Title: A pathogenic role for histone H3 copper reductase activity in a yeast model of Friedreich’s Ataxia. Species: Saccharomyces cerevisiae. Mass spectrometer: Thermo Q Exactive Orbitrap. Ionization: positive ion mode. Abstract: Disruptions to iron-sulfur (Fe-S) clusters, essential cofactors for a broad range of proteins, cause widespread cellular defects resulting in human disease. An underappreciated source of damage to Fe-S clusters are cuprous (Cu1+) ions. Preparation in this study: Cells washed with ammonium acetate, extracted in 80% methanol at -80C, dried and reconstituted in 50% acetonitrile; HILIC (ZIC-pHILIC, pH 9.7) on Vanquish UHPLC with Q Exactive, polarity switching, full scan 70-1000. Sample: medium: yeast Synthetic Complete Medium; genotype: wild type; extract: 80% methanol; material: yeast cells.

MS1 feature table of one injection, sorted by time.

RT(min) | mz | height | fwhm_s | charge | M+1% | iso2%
9.60 | 330.0729 | 1.7e5 | 21 | - | - | -
9.60 | 305.1336 | 1.3e5 | 12 | - | - | -
9.60 | 120.0445 | 1.1e5 | 18 | - | - | -
9.60 | 279.1595 | 9.7e4 | 33 | - | - | -
9.60 | 291.0466 | 8.5e4 | 21 | - | - | -
9.60 | 615.1738 | 8.2e4 | 24 | - | - | -
9.60 | 241.1545 | 8.0e4 | 139 | - | - | -
9.60 | 295.1495 | 7.5e4 | 29 | - | - | -
9.60 | 470.1434 | 6.7e4 | 54 | - | - | -
9.60 | 332.9921 | 5.5e4 | 30 | - | - | -
9.60 | 134.1175 | 5.1e4 | 12 | - | - | -
9.60 | 389.1297 | 3.9e4 | 12 | - | - | -
9.60 | 179.0636 | 3.7e4 | 130 | - | - | -
9.65 | 138.0549 | 8.4e5 | 21 | 1 | 10 | -
9.65 | 441.1104 | 7.9e5 | 15 | 1 | 16 | -
9.65 | 424.2031 | 6.1e5 | 15 | 1 | 18 | -
9.65 | 265.0548 | 3.4e5 | 15 | - | - | -
9.65 | 265.0459 | 1.6e5 | 27 | - | - | -
9.65 | 314.0981 | 1.4e5 | 12 | - | - | -
9.65 | 88.0762 | 1.3e5 | 193 | - | - | -
9.65 | 383.1292 | 1.3e5 | 15 | - | - | -
9.65 | 318.0400 | 9.4e4 | 15 | - | - | -
9.65 | 142.0863 | 5.5e4 | 141 | - | - | -
9.65 | 259.0921 | 5.5e4 | 15 | - | - | -
9.65 | 199.2126 | 5.2e4 | 21 | - | - | -
9.65 | 246.0762 | 4.5e4 | 15 | - | - | -
9.70 | 191.0662 | 1.1e6 | 18 | 1 | 6 | -
9.70 | 104.0709 | 5.9e5 | 41 | - | - | -
9.70 | 268.6096 | 2.7e5 | 18 | - | - | -
9.70 | 295.1224 | 2.5e5 | 24 | - | - | -
9.70 | 410.1404 | 2.0e5 | 18 | - | - | -
9.70 | 291.0641 | 1.3e5 | 18 | - | - | -
9.70 | 456.1157 | 1.2e5 | 15 | - | - | -
9.70 | 874.1447 | 9.5e4 | 15 | - | - | -
9.70 | 307.9474 | 8.0e4 | 36 | - | - | -
9.70 | 266.0699 | 6.9e4 | 15 | - | - | -
9.70 | 308.0352 | 6.5e4 | 21 | - | - | -
9.70 | 437.2237 | 5.9e4 | 18 | - | - | -
9.70 | 124.0870 | 5.3e4 | 136 | - | - | -
9.70 | 147.0569 | 4.1e4 | 77 | - | - | -
9.70 | 497.4781 | 4.1e4 | 24 | - | - | -
9.70 | 918.4019 | 4.1e4 | 27 | - | - | -
9.70 | 536.2126 | 3.7e4 | 12 | - | - | -
9.75 | 857.1840 | 2.6e5 | 12 | - | - | -
9.75 | 567.0617 | 2.1e5 | 15 | - | - | -
9.75 | 283.0925 | 1.2e5 | 12 | - | - | -
9.75 | 257.1490 | 9.7e4 | 141 | - | - | -
9.75 | 186.0162 | 8.7e4 | 12 | - | - | -
9.75 | 97.0269 | 7.6e4 | 15 | - | - | -
9.75 | 313.1112 | 7.6e4 | 12 | - | - | -
9.75 | 589.0435 | 7.1e4 | 15 | - | - | -
9.75 | 408.1068 | 6.4e4 | 12 | - | - | -
9.75 | 136.0216 | 6.2e4 | 147 | - | - | -
9.75 | 122.0813 | 5.3e4 | 141 | - | - | -
9.75 | 203.1827 | 5.1e4 | 21 | - | - | -
9.75 | 714.1147 | 4.9e4 | 12 | - | - | -
9.75 | 420.3182 | 4.6e4 | 121 | - | - | -
9.75 | 161.0919 | 3.9e4 | 12 | - | - | -
9.79 | 451.2142 | 7.5e5 | 15 | 1 | 15 | -
9.79 | 423.2081 | 3.5e5 | 15 | - | - | -
9.79 | 465.2299 | 2.1e5 | 18 | - | - | -
9.79 | 695.1314 | 1.9e5 | 12 | - | - | -
9.79 | 445.1920 | 1.2e5 | 15 | - | - | -
9.79 | 346.6581 | 1.1e5 | 33 | - | - | -
9.79 | 253.0651 | 1.0e5 | 94 | - | - | -
9.79 | 734.0607 | 6.2e4 | 15 | - | - | -
9.79 | 307.1131 | 5.5e4 | 12 | - | - | -
9.79 | 81.0453 | 5.3e4 | 55 | - | - | -
9.79 | 364.0871 | 4.8e4 | 58 | - | - | -
9.79 | 167.0814 | 4.5e4 | 70 | - | - | -
9.79 | 311.1333 | 3.2e4 | 30 | - | - | -
9.85 | 366.0961 | 3.1e5 | 15 | - | - | -
9.85 | 570.9985 | 2.8e5 | 18 | 1 | 22 | -
9.85 | 525.0291 | 2.3e5 | 18 | - | - | -
9.85 | 212.1056 | 2.0e5 | 42 | - | - | -
9.85 | 529.9709 | 1.7e5 | 18 | - | - | -
9.85 | 438.2076 | 1.6e5 | 15 | - | - | -
9.85 | 237.6187 | 1.6e5 | 15 | - | - | -
9.85 | 303.0471 | 1.5e5 | 15 | - | - | -
9.85 | 308.0721 | 1.5e5 | 73 | - | - | -
9.85 | 826.0373 | 1.2e5 | 12 | - | - | -
9.85 | 204.1474 | 1.2e5 | 15 | - | - | -
9.85 | 289.1144 | 1.1e5 | 39 | - | - | -
9.85 | 712.0929 | 1.1e5 | 18 | - | - | -
9.85 | 809.0099 | 9.3e4 | 12 | - | - | -
9.85 | 208.6527 | 8.9e4 | 50 | - | - | -
9.85 | 426.9910 | 8.5e4 | 15 | - | - | -
9.85 | 502.9858 | 7.7e4 | 12 | - | - | -
9.85 | 552.0619 | 6.3e4 | 12 | - | - | -
9.85 | 175.1077 | 6.1e4 | 64 | - | - | -
9.85 | 297.1591 | 4.6e4 | 89 | - | - | -
9.85 | 433.3305 | 4.6e4 | 138 | - | - | -
9.85 | 308.0179 | 4.2e4 | 33 | - | - | -
9.90 | 118.0864 | 5.7e5 | 126 | - | - | -
9.90 | 253.1181 | 5.3e5 | 18 | 1 | 18 | -
9.90 | 466.2141 | 5.2e5 | 15 | - | - | -
9.90 | 195.1234 | 3.2e5 | 12 | - | - | -
9.90 | 150.0582 | 3.1e5 | 64 | - | - | -
9.90 | 103.0870 | 2.7e5 | 18 | - | - | -
9.90 | 176.0375 | 2.6e5 | 15 | - | - | -
